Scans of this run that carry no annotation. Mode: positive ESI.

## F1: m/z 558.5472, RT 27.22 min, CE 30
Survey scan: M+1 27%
m/z 558.5480 (rel. 0.85) 468.9977 (rel. 0.31) 127.1033 (rel. 0.29) 112.8506 (rel. 0.30) 109.1014 (rel. 0.46) 95.0856 (rel. 0.64) 83.0858 (rel. 0.36) 81.0698 (rel. 0.52) 71.0855 (rel. 0.64) 57.0702 (rel. 1.00).

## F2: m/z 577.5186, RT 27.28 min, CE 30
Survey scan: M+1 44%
m/z 577.5120 (rel. 0.83) 109.1009 (rel. 0.66) 97.1010 (rel. 0.45) 95.0853 (rel. 1.00) 92.0087 (rel. 0.57) 83.0852 (rel. 0.57) 81.0699 (rel. 0.67) 71.0854 (rel. 0.51) 69.0698 (rel. 0.43) 57.0699 (rel. 0.77).

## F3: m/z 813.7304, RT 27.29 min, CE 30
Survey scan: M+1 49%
m/z 813.7297 (rel. 1.00) 274.8707 (rel. 0.19) 92.0124 (rel. 0.38) 92.0066 (rel. 0.35).

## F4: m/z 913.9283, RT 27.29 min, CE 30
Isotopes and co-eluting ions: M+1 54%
m/z 92.0113 (rel. 0.10) 92.0061 (rel. 0.04) 88.1118 (rel. 1.00) 85.1004 (rel. 0.03) 71.0854 (rel. 0.05).

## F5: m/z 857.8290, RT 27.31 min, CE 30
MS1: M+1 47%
m/z 584.5679 (rel. 0.49) 577.5164 (rel. 0.51) 558.5441 (rel. 0.47) 109.1009 (rel. 0.47) 95.0853 (rel. 1.00) 92.0072 (rel. 0.78) 83.0852 (rel. 0.46) 81.0695 (rel. 0.54) 71.0854 (rel. 0.56) 69.0697 (rel. 0.47).

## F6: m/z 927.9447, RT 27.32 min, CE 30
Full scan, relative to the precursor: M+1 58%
m/z 685.9376 (rel. 0.05) 658.4745 (rel. 0.05) 653.5686 (rel. 0.05) 476.9092 (rel. 0.04) 207.0826 (rel. 0.04) 169.7901 (rel. 0.04) 168.8020 (rel. 0.04) 102.1276 (rel. 1.00) 92.0123 (rel. 0.10) 92.0064 (rel. 0.07).

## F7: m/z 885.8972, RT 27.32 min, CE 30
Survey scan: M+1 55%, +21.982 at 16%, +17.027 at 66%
m/z 586.5716 (rel. 1.00) 539.0914 (rel. 0.85) 433.8780 (rel. 0.82) 426.4308 (rel. 0.79) 336.1472 (rel. 0.71) 166.0411 (rel. 0.73) 144.8681 (rel. 0.76) 124.8445 (rel. 0.80) 102.9755 (rel. 0.63) 74.0960 (rel. 0.69).

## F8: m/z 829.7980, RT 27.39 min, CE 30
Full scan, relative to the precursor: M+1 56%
m/z 558.5438 (rel. 0.43) 556.5320 (rel. 0.58) 549.4854 (rel. 0.60) 109.1005 (rel. 0.50) 97.1014 (rel. 0.41) 95.0852 (rel. 1.00) 83.0854 (rel. 0.58) 81.0698 (rel. 0.60) 71.0856 (rel. 0.60) 67.0543 (rel. 0.56).

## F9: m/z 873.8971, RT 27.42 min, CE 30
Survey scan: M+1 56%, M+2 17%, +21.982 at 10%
m/z 837.2535 (rel. 0.08) 525.3979 (rel. 0.07) 349.1746 (rel. 0.06) 297.7145 (rel. 0.07) 237.2703 (rel. 0.07) 92.0099 (rel. 0.29) 74.0961 (rel. 1.00).

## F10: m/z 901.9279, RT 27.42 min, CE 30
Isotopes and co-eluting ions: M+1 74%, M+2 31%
m/z 872.5215 (rel. 0.04) 860.7487 (rel. 0.03) 604.7568 (rel. 0.04) 426.9116 (rel. 0.03) 379.2207 (rel. 0.04) 130.1053 (rel. 0.04) 102.1275 (rel. 1.00) 92.0077 (rel. 0.06) 88.1117 (rel. 0.04) 85.1013 (rel. 0.04).

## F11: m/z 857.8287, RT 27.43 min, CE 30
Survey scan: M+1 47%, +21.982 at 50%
m/z 584.5613 (rel. 0.41) 577.5175 (rel. 0.33) 558.5463 (rel. 0.33) 109.1010 (rel. 0.36) 95.0853 (rel. 0.57) 93.0699 (rel. 0.27) 92.0087 (rel. 1.00) 83.0852 (rel. 0.48) 81.0701 (rel. 0.40) 69.0698 (rel. 0.29).

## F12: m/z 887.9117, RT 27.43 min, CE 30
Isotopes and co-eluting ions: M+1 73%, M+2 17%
m/z 885.3544 (rel. 0.03) 875.9406 (rel. 0.03) 873.0292 (rel. 0.03) 797.0276 (rel. 0.03) 668.7618 (rel. 0.03) 630.5517 (rel. 0.03) 629.5656 (rel. 0.03) 513.1234 (rel. 0.03) 88.1118 (rel. 1.00) 71.0854 (rel. 0.04).

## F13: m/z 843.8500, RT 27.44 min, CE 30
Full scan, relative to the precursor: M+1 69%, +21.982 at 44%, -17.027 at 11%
m/z 759.6059 (rel. 0.40) 710.3400 (rel. 0.44) 570.5823 (rel. 0.57) 544.5626 (rel. 0.57) 411.7390 (rel. 0.41) 201.0047 (rel. 0.42) 92.0086 (rel. 0.90) 85.1009 (rel. 0.86) 71.0852 (rel. 1.00) 69.0697 (rel. 0.60).

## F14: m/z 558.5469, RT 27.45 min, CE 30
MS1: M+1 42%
m/z 558.5464 (rel. 1.00) 109.1010 (rel. 0.33) 95.0854 (rel. 0.54) 92.0099 (rel. 0.26) 85.1013 (rel. 0.34) 81.0698 (rel. 0.36) 74.1045 (rel. 0.20) 71.0855 (rel. 0.52) 69.0703 (rel. 0.21) 57.0702 (rel. 0.42).

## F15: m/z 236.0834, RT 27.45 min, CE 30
m/z 236.0822 (rel. 1.00) 181.5485 (rel. 0.08) 157.3743 (rel. 0.07) 146.4547 (rel. 0.08) 143.5246 (rel. 0.07) 82.8389 (rel. 0.06) 76.9285 (rel. 0.07) 73.0810 (rel. 0.07) 59.1439 (rel. 0.06).

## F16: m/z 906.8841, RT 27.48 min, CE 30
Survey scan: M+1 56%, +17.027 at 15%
m/z 590.9813 (rel. 0.03) 102.1275 (rel. 0.04) 88.1117 (rel. 1.00).

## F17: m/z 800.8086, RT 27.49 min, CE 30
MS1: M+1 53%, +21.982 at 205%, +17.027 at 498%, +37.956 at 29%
m/z 544.5683 (rel. 0.43) 253.1691 (rel. 0.31) 196.7833 (rel. 0.27) 144.0258 (rel. 0.34) 142.9571 (rel. 0.28) 102.1275 (rel. 1.00) 85.1010 (rel. 0.62) 71.0854 (rel. 0.99) 57.0698 (rel. 0.73) 57.0334 (rel. 0.27).

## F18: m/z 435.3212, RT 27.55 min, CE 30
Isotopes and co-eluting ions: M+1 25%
m/z 286.8483 (rel. 0.80) 149.0229 (rel. 1.00) 105.8775 (rel. 0.67) 83.9561 (rel. 0.65).

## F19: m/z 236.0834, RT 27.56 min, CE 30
m/z 236.0822 (rel. 1.00) 163.1307 (rel. 0.07) 92.0087 (rel. 0.08).

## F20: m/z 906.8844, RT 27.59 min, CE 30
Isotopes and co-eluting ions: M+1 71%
m/z 778.2266 (rel. 0.03) 605.5507 (rel. 0.03) 487.8301 (rel. 0.03) 102.1275 (rel. 0.05) 88.1117 (rel. 1.00).

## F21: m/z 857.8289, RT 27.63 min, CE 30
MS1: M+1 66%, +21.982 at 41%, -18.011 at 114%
m/z 830.1642 (rel. 0.50) 584.5608 (rel. 1.00) 577.5094 (rel. 0.67) 558.5434 (rel. 0.83) 477.1057 (rel. 0.38) 226.2274 (rel. 0.35).

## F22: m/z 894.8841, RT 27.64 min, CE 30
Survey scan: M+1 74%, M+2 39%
m/z 102.1276 (rel. 1.00) 92.0125 (rel. 0.03) 92.0066 (rel. 0.05) 88.1122 (rel. 0.04) 85.1010 (rel. 0.05).

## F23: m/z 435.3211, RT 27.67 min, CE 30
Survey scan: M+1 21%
m/z 240.2600 (rel. 0.55) 152.8639 (rel. 0.57) 121.0551 (rel. 0.61) 92.0081 (rel. 1.00) 60.9950 (rel. 0.45).

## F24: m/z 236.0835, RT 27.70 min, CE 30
m/z 236.0822 (rel. 1.00) 214.8770 (rel. 0.07) 95.8078 (rel. 0.06) 92.0094 (rel. 0.07) 62.7356 (rel. 0.05) 50.8660 (rel. 0.04).

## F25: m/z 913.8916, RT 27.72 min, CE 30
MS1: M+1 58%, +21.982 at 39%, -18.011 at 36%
m/z 633.5794 (rel. 0.76) 614.6063 (rel. 0.60) 612.5940 (rel. 0.46) 556.5309 (rel. 1.00) 109.1014 (rel. 0.60) 97.1009 (rel. 0.44) 95.0853 (rel. 0.70) 92.0074 (rel. 0.94) 83.0852 (rel. 0.43) 81.0698 (rel. 0.46).

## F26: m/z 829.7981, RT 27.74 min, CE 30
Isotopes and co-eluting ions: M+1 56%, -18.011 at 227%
m/z 669.0153 (rel. 0.36) 595.3242 (rel. 0.37) 558.5485 (rel. 0.73) 556.5305 (rel. 0.83) 549.4844 (rel. 1.00) 95.0848 (rel. 0.26) 92.0130 (rel. 0.61) 92.0069 (rel. 0.61).

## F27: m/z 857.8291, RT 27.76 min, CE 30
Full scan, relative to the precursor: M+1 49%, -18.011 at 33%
m/z 696.2075 (rel. 0.46) 577.5149 (rel. 0.54) 558.5433 (rel. 0.42) 135.1167 (rel. 0.39) 121.1011 (rel. 0.41) 109.1014 (rel. 0.57) 97.1014 (rel. 0.43) 95.0852 (rel. 1.00) 85.1010 (rel. 0.43) 71.0855 (rel. 0.46).

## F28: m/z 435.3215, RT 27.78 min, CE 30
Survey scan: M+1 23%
m/z 272.0372 (rel. 0.88) 135.0393 (rel. 0.77) 124.3864 (rel. 1.00) 85.5399 (rel. 0.77) 77.9354 (rel. 0.83) 73.6936 (rel. 0.83) 57.5390 (rel. 0.75) 54.2479 (rel. 0.74).

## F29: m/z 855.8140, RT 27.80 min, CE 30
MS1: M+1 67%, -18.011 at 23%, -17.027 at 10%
m/z 694.6071 (rel. 0.89) 657.5299 (rel. 0.82) 562.8624 (rel. 1.00) 451.7194 (rel. 0.89) 412.8627 (rel. 0.84) 400.8481 (rel. 0.80).

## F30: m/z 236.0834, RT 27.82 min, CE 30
m/z 236.0823 (rel. 1.00) 214.9524 (rel. 0.07) 174.1693 (rel. 0.08) 174.0529 (rel. 0.06) 106.0527 (rel. 0.06) 90.8987 (rel. 0.06) 68.9693 (rel. 0.06).

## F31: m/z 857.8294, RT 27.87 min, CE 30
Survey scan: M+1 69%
m/z 651.5432 (rel. 0.48) 558.5476 (rel. 0.65) 297.8994 (rel. 0.58) 109.1015 (rel. 0.92) 97.1014 (rel. 0.60) 95.0856 (rel. 1.00) 85.1013 (rel. 0.49) 83.0852 (rel. 0.45) 81.0699 (rel. 0.70) 71.0857 (rel. 0.61).

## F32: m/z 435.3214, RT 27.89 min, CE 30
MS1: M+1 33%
m/z 412.7556 (rel. 0.98) 412.7029 (rel. 1.00) 318.3363 (rel. 0.90) 114.8851 (rel. 0.81) 92.0092 (rel. 1.00) 56.9235 (rel. 0.67).

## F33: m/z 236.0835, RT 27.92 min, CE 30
m/z 236.0823 (rel. 1.00) 174.1805 (rel. 0.06) 109.1507 (rel. 0.05) 102.9651 (rel. 0.06) 101.8521 (rel. 0.04) 92.0103 (rel. 0.23) 67.9822 (rel. 0.04).

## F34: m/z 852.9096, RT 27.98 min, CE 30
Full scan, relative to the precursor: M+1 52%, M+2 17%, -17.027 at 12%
m/z 624.7201 (rel. 0.42) 579.5341 (rel. 1.00) 572.5981 (rel. 0.74) 551.4988 (rel. 0.66) 395.2155 (rel. 0.41) 193.2058 (rel. 0.41) 88.1116 (rel. 0.41) 85.1009 (rel. 0.90) 71.0854 (rel. 0.93) 60.0888 (rel. 0.39).

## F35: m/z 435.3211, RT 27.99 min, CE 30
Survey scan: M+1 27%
m/z 247.7851 (rel. 0.88) 224.7920 (rel. 1.00) 174.0068 (rel. 0.85) 59.9708 (rel. 0.63) 53.9368 (rel. 0.78).

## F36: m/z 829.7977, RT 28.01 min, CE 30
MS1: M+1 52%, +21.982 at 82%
m/z 729.7717 (rel. 0.31) 558.5431 (rel. 0.98) 556.5265 (rel. 1.00) 549.4848 (rel. 0.95) 389.3566 (rel. 0.27) 381.4681 (rel. 0.36) 103.0023 (rel. 0.30) 92.0133 (rel. 0.49) 92.0074 (rel. 0.74) 83.8719 (rel. 0.25).

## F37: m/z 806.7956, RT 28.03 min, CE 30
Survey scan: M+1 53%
m/z 806.7944 (rel. 0.26) 704.4147 (rel. 0.05) 697.8828 (rel. 0.05) 608.8438 (rel. 0.05) 550.5532 (rel. 0.17) 354.3771 (rel. 0.05) 283.2624 (rel. 1.00) 273.2288 (rel. 0.06) 175.0932 (rel. 0.05).

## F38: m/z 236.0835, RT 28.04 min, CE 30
m/z 236.0823 (rel. 1.00) 179.1262 (rel. 0.05) 151.9336 (rel. 0.05) 151.9228 (rel. 0.06) 119.9503 (rel. 0.04) 97.0172 (rel. 0.05) 64.0421 (rel. 0.04).

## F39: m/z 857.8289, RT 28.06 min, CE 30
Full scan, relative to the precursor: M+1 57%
m/z 744.8633 (rel. 0.33) 584.5607 (rel. 0.65) 577.5155 (rel. 0.99) 109.1013 (rel. 0.38) 97.1013 (rel. 0.34) 95.0853 (rel. 0.67) 92.0112 (rel. 1.00) 92.0050 (rel. 0.45) 83.0851 (rel. 0.45) 81.0698 (rel. 0.45).

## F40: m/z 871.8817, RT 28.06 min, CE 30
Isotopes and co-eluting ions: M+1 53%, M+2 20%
m/z 591.5697 (rel. 0.45) 572.5924 (rel. 0.53) 544.5593 (rel. 0.66) 401.9314 (rel. 0.50) 390.9690 (rel. 0.49) 97.1009 (rel. 0.75) 95.0852 (rel. 0.49) 85.1010 (rel. 0.86) 71.0854 (rel. 1.00) 69.0700 (rel. 0.51).

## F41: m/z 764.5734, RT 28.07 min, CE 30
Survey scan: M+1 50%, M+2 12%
m/z 157.9076 (rel. 0.07) 102.1275 (rel. 1.00) 92.0113 (rel. 0.18) 60.0809 (rel. 0.06).

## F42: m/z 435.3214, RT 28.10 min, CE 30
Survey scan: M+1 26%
m/z 371.0753 (rel. 0.46) 307.9378 (rel. 0.45) 275.8178 (rel. 0.48) 92.0107 (rel. 1.00).

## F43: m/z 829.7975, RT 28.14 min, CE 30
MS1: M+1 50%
m/z 755.1391 (rel. 0.52) 605.6935 (rel. 0.64) 558.5466 (rel. 0.94) 556.5281 (rel. 1.00) 549.4796 (rel. 0.82) 330.2646 (rel. 0.51) 177.8106 (rel. 0.56) 81.0698 (rel. 0.78) 63.0560 (rel. 0.45) 60.0430 (rel. 0.46).

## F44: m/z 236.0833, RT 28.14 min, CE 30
m/z 236.0831 (rel. 1.00) 137.3472 (rel. 0.04) 112.0603 (rel. 0.04) 77.3462 (rel. 0.04) 60.7787 (rel. 0.04) 53.3265 (rel. 0.04) 51.2027 (rel. 0.04) 50.1217 (rel. 0.04).

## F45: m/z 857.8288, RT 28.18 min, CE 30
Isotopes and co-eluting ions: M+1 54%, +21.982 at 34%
m/z 577.5152 (rel. 0.43) 558.5493 (rel. 0.42) 109.1010 (rel. 0.44) 97.1011 (rel. 0.70) 95.0853 (rel. 1.00) 92.0111 (rel. 0.42) 83.0854 (rel. 0.52) 81.0695 (rel. 0.67) 69.0697 (rel. 0.40) 67.0542 (rel. 0.72).

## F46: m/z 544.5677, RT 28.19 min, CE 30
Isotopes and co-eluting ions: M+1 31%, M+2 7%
m/z 526.5989 (rel. 0.29) 513.1995 (rel. 0.28) 188.8537 (rel. 0.32) 112.9155 (rel. 0.29) 85.1012 (rel. 0.37) 71.0854 (rel. 0.60) 57.0698 (rel. 1.00) 57.0336 (rel. 0.45).

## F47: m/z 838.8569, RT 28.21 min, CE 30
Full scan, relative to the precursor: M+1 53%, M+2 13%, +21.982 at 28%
m/z 696.1705 (rel. 1.00) 684.6908 (rel. 0.88) 323.8310 (rel. 0.75) 317.6641 (rel. 0.67) 271.2079 (rel. 0.84) 214.8848 (rel. 0.73) 161.1821 (rel. 0.77) 95.0849 (rel. 0.78) 71.0854 (rel. 0.62) 66.0025 (rel. 0.58).

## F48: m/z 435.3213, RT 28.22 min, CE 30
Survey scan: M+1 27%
m/z 404.8199 (rel. 0.92) 348.3005 (rel. 0.93) 295.3444 (rel. 1.00) 278.8164 (rel. 0.76) 163.8731 (rel. 0.80) 149.8150 (rel. 0.92) 109.8442 (rel. 0.78) 92.0079 (rel. 0.81).

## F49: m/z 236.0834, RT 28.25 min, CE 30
m/z 236.0823 (rel. 1.00) 156.8575 (rel. 0.05) 121.0601 (rel. 0.05) 102.9811 (rel. 0.05) 92.0128 (rel. 0.06) 92.0069 (rel. 0.12).

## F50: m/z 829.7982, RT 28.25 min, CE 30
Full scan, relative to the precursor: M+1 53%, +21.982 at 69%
m/z 820.6758 (rel. 0.47) 596.1376 (rel. 0.54) 558.5468 (rel. 0.65) 556.5297 (rel. 0.60) 549.4854 (rel. 0.80) 229.0233 (rel. 0.44) 183.8507 (rel. 0.48) 92.0122 (rel. 1.00) 92.0059 (rel. 0.59) 71.0850 (rel. 0.52).

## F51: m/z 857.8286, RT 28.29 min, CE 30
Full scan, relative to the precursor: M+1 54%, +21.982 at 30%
m/z 618.9390 (rel. 0.47) 102.1007 (rel. 0.36) 97.9278 (rel. 0.37) 92.0115 (rel. 1.00) 92.0057 (rel. 0.75).

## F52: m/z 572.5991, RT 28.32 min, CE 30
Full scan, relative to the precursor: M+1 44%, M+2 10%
m/z 416.4917 (rel. 0.33) 408.7462 (rel. 0.36) 229.8592 (rel. 0.31) 102.9965 (rel. 0.29) 92.0077 (rel. 0.97) 85.1007 (rel. 0.79) 78.0516 (rel. 0.27) 71.0854 (rel. 0.81) 57.0698 (rel. 1.00) 57.0334 (rel. 0.43).

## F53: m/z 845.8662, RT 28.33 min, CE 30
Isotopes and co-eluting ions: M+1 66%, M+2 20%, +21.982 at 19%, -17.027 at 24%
m/z 777.0131 (rel. 0.33) 696.7548 (rel. 0.37) 572.5994 (rel. 0.56) 273.1194 (rel. 0.33) 248.7525 (rel. 0.31) 116.9222 (rel. 0.29) 92.0090 (rel. 0.68) 89.0793 (rel. 0.28) 85.1014 (rel. 1.00) 71.0857 (rel. 0.80).

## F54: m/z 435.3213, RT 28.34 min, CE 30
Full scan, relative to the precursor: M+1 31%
m/z 373.3947 (rel. 1.00) 123.1157 (rel. 0.85) 109.0833 (rel. 0.84) 99.1103 (rel. 0.91) 63.8903 (rel. 0.98).

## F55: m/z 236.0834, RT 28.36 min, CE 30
m/z 236.0823 (rel. 1.00) 202.9952 (rel. 0.04) 98.4285 (rel. 0.04) 84.2805 (rel. 0.04) 60.1812 (rel. 0.04) 53.6996 (rel. 0.04).

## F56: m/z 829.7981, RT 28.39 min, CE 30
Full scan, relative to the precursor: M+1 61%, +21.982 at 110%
m/z 708.9846 (rel. 0.49) 613.5310 (rel. 0.42) 558.5433 (rel. 0.99) 556.5333 (rel. 0.51) 549.4875 (rel. 0.89) 442.4625 (rel. 0.40) 364.0661 (rel. 0.38) 363.2924 (rel. 0.41) 92.0117 (rel. 1.00) 92.0057 (rel. 0.62).

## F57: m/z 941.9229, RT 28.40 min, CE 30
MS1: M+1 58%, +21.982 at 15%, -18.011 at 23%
m/z 661.6049 (rel. 0.76) 584.5568 (rel. 0.59) 558.5441 (rel. 0.53) 126.9778 (rel. 0.43) 123.1163 (rel. 0.43) 109.1005 (rel. 0.48) 97.1010 (rel. 0.64) 95.0852 (rel. 0.59) 92.0123 (rel. 1.00) 81.0698 (rel. 0.61).

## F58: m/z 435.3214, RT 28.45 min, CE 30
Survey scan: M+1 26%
m/z 403.2130 (rel. 0.30) 359.2051 (rel. 0.30) 310.6931 (rel. 0.27) 149.0225 (rel. 0.35) 92.0081 (rel. 1.00).

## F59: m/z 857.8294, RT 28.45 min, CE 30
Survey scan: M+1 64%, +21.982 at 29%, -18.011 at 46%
m/z 491.1039 (rel. 0.62) 426.2517 (rel. 0.52) 348.2983 (rel. 0.50) 134.9650 (rel. 0.48) 92.0124 (rel. 0.96) 92.0065 (rel. 1.00) 68.0319 (rel. 0.43).

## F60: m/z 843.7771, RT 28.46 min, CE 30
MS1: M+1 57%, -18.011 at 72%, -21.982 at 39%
m/z 843.7702 (rel. 1.00) 377.9963 (rel. 0.30) 335.2576 (rel. 0.30) 272.1306 (rel. 0.39) 190.9623 (rel. 0.25) 92.0094 (rel. 0.28) 82.9958 (rel. 0.24) 81.0692 (rel. 0.25) 78.9346 (rel. 0.29).

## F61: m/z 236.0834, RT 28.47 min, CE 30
m/z 236.0823 (rel. 1.00) 143.8690 (rel. 0.05) 121.0177 (rel. 0.04) 117.8655 (rel. 0.05) 92.0107 (rel. 0.20) 81.8947 (rel. 0.04) 77.9168 (rel. 0.04).

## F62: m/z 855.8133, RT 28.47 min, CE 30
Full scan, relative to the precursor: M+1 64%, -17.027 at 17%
m/z 694.6257 (rel. 1.00) 547.5371 (rel. 0.77) 475.0311 (rel. 0.73) 245.7525 (rel. 0.63) 174.1149 (rel. 0.67) 97.1014 (rel. 0.76) 83.0852 (rel. 0.78) 62.9026 (rel. 0.53).

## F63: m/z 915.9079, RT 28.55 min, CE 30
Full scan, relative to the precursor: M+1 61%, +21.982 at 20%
m/z 642.6365 (rel. 1.00) 635.5913 (rel. 0.90) 614.5995 (rel. 0.69) 558.5435 (rel. 0.85) 471.0750 (rel. 0.34) 109.1013 (rel. 0.35) 95.0853 (rel. 0.63) 92.0114 (rel. 0.86) 85.1007 (rel. 0.38) 81.0695 (rel. 0.45).

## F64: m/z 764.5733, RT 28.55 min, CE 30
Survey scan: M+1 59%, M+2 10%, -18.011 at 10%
m/z 309.3522 (rel. 0.06) 205.0538 (rel. 0.06) 102.1275 (rel. 1.00) 92.0077 (rel. 0.16).

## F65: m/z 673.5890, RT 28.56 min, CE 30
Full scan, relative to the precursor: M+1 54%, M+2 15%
m/z 673.5847 (rel. 0.79) 624.6704 (rel. 0.60) 483.6666 (rel. 0.58) 387.0237 (rel. 0.55) 315.2512 (rel. 0.55) 305.2467 (rel. 0.59) 164.8846 (rel. 0.52) 151.9981 (rel. 0.50) 113.0128 (rel. 0.51) 92.0103 (rel. 1.00).

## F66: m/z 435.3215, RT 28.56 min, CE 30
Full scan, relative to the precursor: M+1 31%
m/z 354.8112 (rel. 0.98) 295.9876 (rel. 0.93) 173.8826 (rel. 0.88) 140.0181 (rel. 1.00) 135.8667 (rel. 0.84) 92.0093 (rel. 0.84) 67.9865 (rel. 0.90) 57.0701 (rel. 0.67).

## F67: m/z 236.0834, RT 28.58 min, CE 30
m/z 236.0824 (rel. 1.00) 229.8261 (rel. 0.05) 73.9016 (rel. 0.05) 68.0575 (rel. 0.04) 57.9405 (rel. 0.04).

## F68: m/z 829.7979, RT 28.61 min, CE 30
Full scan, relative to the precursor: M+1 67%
m/z 651.6842 (rel. 0.44) 556.5320 (rel. 1.00) 218.7754 (rel. 0.36) 113.8826 (rel. 0.34) 112.0257 (rel. 0.37) 92.0067 (rel. 0.90).

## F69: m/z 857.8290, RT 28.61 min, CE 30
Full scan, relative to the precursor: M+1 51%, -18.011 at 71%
m/z 577.5081 (rel. 0.32) 483.1832 (rel. 0.28) 187.9964 (rel. 0.24) 141.8545 (rel. 0.25) 92.0102 (rel. 1.00) 59.9554 (rel. 0.16).

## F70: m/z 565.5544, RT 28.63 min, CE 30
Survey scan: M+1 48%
m/z 310.3107 (rel. 0.82) 282.2797 (rel. 0.67) 229.9898 (rel. 0.29) 185.9165 (rel. 0.25) 93.0363 (rel. 0.85) 85.1010 (rel. 0.70) 75.0257 (rel. 0.50) 71.0854 (rel. 1.00) 57.0699 (rel. 1.00) 57.0336 (rel. 0.62).

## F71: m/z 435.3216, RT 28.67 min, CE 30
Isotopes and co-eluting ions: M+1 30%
m/z 200.3920 (rel. 0.99) 193.2706 (rel. 1.00) 128.3125 (rel. 0.90) 102.5143 (rel. 0.89) 90.1301 (rel. 0.85) 84.7424 (rel. 0.84) 82.6113 (rel. 0.83) 65.4156 (rel. 0.83).

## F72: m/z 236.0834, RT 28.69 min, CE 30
m/z 236.0824 (rel. 1.00) 92.0085 (rel. 0.05) 56.9663 (rel. 0.05).

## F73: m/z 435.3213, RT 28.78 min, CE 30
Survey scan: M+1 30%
m/z 337.8508 (rel. 0.84) 273.1146 (rel. 0.83) 103.0429 (rel. 0.72) 102.9707 (rel. 1.00) 57.0698 (rel. 0.88).

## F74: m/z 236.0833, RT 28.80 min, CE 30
m/z 236.0825 (rel. 1.00) 116.3563 (rel. 0.05) 92.0095 (rel. 0.04) 85.4037 (rel. 0.04) 66.0336 (rel. 0.03) 65.5865 (rel. 0.04) 56.5751 (rel. 0.03).

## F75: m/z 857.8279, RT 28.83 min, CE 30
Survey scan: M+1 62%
m/z 584.5676 (rel. 0.60) 577.5107 (rel. 0.81) 186.8647 (rel. 0.50) 109.1010 (rel. 0.68) 95.0853 (rel. 1.00) 85.1007 (rel. 0.50) 83.0852 (rel. 0.50) 81.0696 (rel. 0.57) 76.9145 (rel. 0.47) 69.0695 (rel. 0.53).

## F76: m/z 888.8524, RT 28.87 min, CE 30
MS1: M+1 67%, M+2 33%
m/z 790.6953 (rel. 0.32) 698.4886 (rel. 0.31) 218.1503 (rel. 0.34) 149.1326 (rel. 0.44) 123.1171 (rel. 0.36) 109.1008 (rel. 0.45) 95.0853 (rel. 0.99) 81.0698 (rel. 1.00) 69.0697 (rel. 0.46) 67.0539 (rel. 0.34).

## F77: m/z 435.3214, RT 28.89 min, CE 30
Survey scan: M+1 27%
m/z 385.3590 (rel. 0.44) 256.3116 (rel. 0.41) 246.8006 (rel. 0.45) 240.2033 (rel. 0.39) 215.0133 (rel. 0.48) 197.9270 (rel. 0.43) 92.0124 (rel. 0.94) 92.0066 (rel. 1.00) 70.9666 (rel. 0.36) 51.9841 (rel. 0.36).

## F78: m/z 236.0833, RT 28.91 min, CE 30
m/z 236.0823 (rel. 1.00) 214.9221 (rel. 0.05) 211.0423 (rel. 0.05) 140.1412 (rel. 0.05) 129.0145 (rel. 0.06) 121.1024 (rel. 0.05) 104.1007 (rel. 0.05) 73.0045 (rel. 0.05) 56.8901 (rel. 0.04).

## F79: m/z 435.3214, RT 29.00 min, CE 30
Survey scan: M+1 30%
m/z 327.2251 (rel. 0.44) 215.2012 (rel. 0.48) 92.0067 (rel. 1.00) 63.0932 (rel. 0.35).

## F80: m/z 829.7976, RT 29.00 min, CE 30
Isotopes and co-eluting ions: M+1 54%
m/z 767.6296 (rel. 0.75) 556.5272 (rel. 1.00) 463.1473 (rel. 0.90) 311.9906 (rel. 0.69) 220.8151 (rel. 0.74).

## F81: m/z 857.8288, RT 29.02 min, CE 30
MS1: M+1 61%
m/z 686.7917 (rel. 0.41) 678.4449 (rel. 0.51) 584.5563 (rel. 0.93) 577.5148 (rel. 0.97) 558.5422 (rel. 0.83) 288.9444 (rel. 0.39) 95.0853 (rel. 0.40) 92.0123 (rel. 1.00) 92.0059 (rel. 0.45) 71.0855 (rel. 0.39).

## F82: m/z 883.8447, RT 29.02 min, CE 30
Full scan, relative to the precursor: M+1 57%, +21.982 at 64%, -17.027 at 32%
m/z 855.5147 (rel. 0.98) 548.2042 (rel. 0.85) 420.5174 (rel. 0.90) 376.8953 (rel. 0.83) 342.3214 (rel. 0.71) 309.7755 (rel. 0.83) 297.3006 (rel. 0.78) 259.7534 (rel. 0.90) 92.0091 (rel. 1.00).

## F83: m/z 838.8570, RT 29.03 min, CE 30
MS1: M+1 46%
m/z 754.6260 (rel. 0.46) 558.5430 (rel. 1.00) 384.3204 (rel. 0.44) 199.9573 (rel. 0.39) 92.0098 (rel. 0.59) 81.0695 (rel. 0.40) 63.0568 (rel. 0.30) 58.9972 (rel. 0.35).

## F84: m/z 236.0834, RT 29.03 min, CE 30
m/z 236.0821 (rel. 1.00) 222.4671 (rel. 0.04) 209.6272 (rel. 0.04) 144.5574 (rel. 0.04) 102.9122 (rel. 0.04) 102.7832 (rel. 0.04) 92.0078 (rel. 0.05) 81.8022 (rel. 0.04) 81.3569 (rel. 0.04) 61.6866 (rel. 0.04).

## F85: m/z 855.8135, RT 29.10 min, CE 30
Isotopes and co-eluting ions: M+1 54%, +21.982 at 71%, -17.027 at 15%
m/z 734.9080 (rel. 0.28) 694.6503 (rel. 0.43) 575.5017 (rel. 0.46) 556.5319 (rel. 0.50) 422.0274 (rel. 0.25) 200.8578 (rel. 0.26) 112.8781 (rel. 0.22) 92.0090 (rel. 1.00) 60.0677 (rel. 0.22).

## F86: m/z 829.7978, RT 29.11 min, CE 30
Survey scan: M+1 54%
m/z 744.8154 (rel. 0.33) 288.8887 (rel. 0.33) 272.0565 (rel. 0.36) 171.0945 (rel. 0.28) 168.1446 (rel. 0.30) 98.9841 (rel. 1.00) 92.0102 (rel. 0.61) 64.0742 (rel. 0.24) 63.0947 (rel. 0.22).

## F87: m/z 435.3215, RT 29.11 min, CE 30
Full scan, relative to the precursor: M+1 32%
m/z 383.8501 (rel. 0.99) 317.6913 (rel. 0.87) 207.4928 (rel. 0.90) 195.6415 (rel. 0.87) 177.2753 (rel. 0.92) 135.6015 (rel. 0.93) 131.6830 (rel. 0.84) 92.0103 (rel. 1.00) 59.8302 (rel. 0.75) 55.3721 (rel. 0.78).

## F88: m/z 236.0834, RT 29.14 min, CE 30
m/z 236.0822 (rel. 1.00) 170.0573 (rel. 0.04) 92.0086 (rel. 0.04).

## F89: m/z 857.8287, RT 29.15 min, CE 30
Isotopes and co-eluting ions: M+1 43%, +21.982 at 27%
m/z 584.5605 (rel. 0.82) 577.5168 (rel. 0.88) 558.5467 (rel. 0.81) 92.0115 (rel. 1.00).

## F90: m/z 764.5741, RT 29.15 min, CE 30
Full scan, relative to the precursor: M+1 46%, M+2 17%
m/z 759.8027 (rel. 0.07) 748.0361 (rel. 0.06) 690.2513 (rel. 0.06) 479.4511 (rel. 0.06) 295.7804 (rel. 0.05) 153.0938 (rel. 0.05) 102.1275 (rel. 1.00) 92.0086 (rel. 0.17) 76.1021 (rel. 0.04).

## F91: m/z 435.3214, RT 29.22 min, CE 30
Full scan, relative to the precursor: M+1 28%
m/z 377.0234 (rel. 0.85) 272.1522 (rel. 0.89) 188.0745 (rel. 0.87) 185.1497 (rel. 0.88) 92.0101 (rel. 1.00).

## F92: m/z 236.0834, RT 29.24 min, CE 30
m/z 236.0824 (rel. 1.00) 160.0054 (rel. 0.04) 92.0082 (rel. 0.06) 69.0291 (rel. 0.04) 62.0549 (rel. 0.04).

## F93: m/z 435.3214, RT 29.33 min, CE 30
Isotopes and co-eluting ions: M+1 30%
m/z 291.1550 (rel. 0.31) 170.2066 (rel. 0.23) 144.1320 (rel. 0.25) 92.0079 (rel. 1.00).

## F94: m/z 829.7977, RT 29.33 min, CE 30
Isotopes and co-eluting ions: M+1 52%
m/z 777.8665 (rel. 0.29) 705.7451 (rel. 0.27) 543.3769 (rel. 0.25) 542.9296 (rel. 0.28) 457.9175 (rel. 0.24) 271.7778 (rel. 0.27) 92.0106 (rel. 1.00).

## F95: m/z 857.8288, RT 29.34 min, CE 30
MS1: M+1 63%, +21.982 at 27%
m/z 337.6253 (rel. 0.72) 260.1968 (rel. 0.79) 122.7700 (rel. 0.69) 113.1109 (rel. 0.59) 81.0699 (rel. 1.00) 76.3204 (rel. 0.53).

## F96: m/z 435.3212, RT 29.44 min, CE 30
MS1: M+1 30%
m/z 288.1909 (rel. 0.86) 213.9117 (rel. 0.85) 209.2095 (rel. 0.88) 173.9790 (rel. 0.84) 102.9591 (rel. 0.82) 101.0978 (rel. 0.71) 92.0106 (rel. 1.00) 77.9371 (rel. 0.71) 57.0700 (rel. 0.64).

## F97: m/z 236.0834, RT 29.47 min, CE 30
m/z 236.0824 (rel. 1.00) 190.2337 (rel. 0.04) 141.9572 (rel. 0.04) 92.0113 (rel. 0.04) 92.0068 (rel. 0.04) 67.9939 (rel. 0.04) 51.0295 (rel. 0.03).

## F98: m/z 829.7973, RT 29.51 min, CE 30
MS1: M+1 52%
m/z 376.4338 (rel. 0.33) 355.2129 (rel. 0.43) 109.9700 (rel. 0.34) 92.0123 (rel. 1.00) 92.0058 (rel. 0.61) 89.0558 (rel. 0.39).

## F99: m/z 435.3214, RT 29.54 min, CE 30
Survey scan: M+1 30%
m/z 402.1383 (rel. 0.26) 348.8225 (rel. 0.28) 331.6572 (rel. 0.31) 310.2318 (rel. 0.27) 280.7964 (rel. 0.27) 214.9472 (rel. 0.28) 92.0112 (rel. 1.00).

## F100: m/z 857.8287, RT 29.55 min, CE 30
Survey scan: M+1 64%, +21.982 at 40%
m/z 502.8502 (rel. 0.75) 314.9970 (rel. 0.61) 234.2673 (rel. 0.63) 103.9973 (rel. 0.58) 92.0091 (rel. 1.00) 72.0049 (rel. 0.68) 62.0628 (rel. 0.54).

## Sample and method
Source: Mus musculus
Instrument: Thermo Q Exactive Orbitrap
Preparation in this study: Modified Folch extraction (methanol/chloroform/water 5:5:2) with internal standards; UHPLC on Accucore C30 column, Q Exactive Orbitrap, positive mode, full MS 200-2000 m/z with data-dependent MS2.
Cobalamin: 500 nM
Time: 96 h
Genotype: Bckdha knockout
Strain: 3T3-L1
Dose: 100 uM
Treatment: iso-FA 16:0[D7] tracer
Material: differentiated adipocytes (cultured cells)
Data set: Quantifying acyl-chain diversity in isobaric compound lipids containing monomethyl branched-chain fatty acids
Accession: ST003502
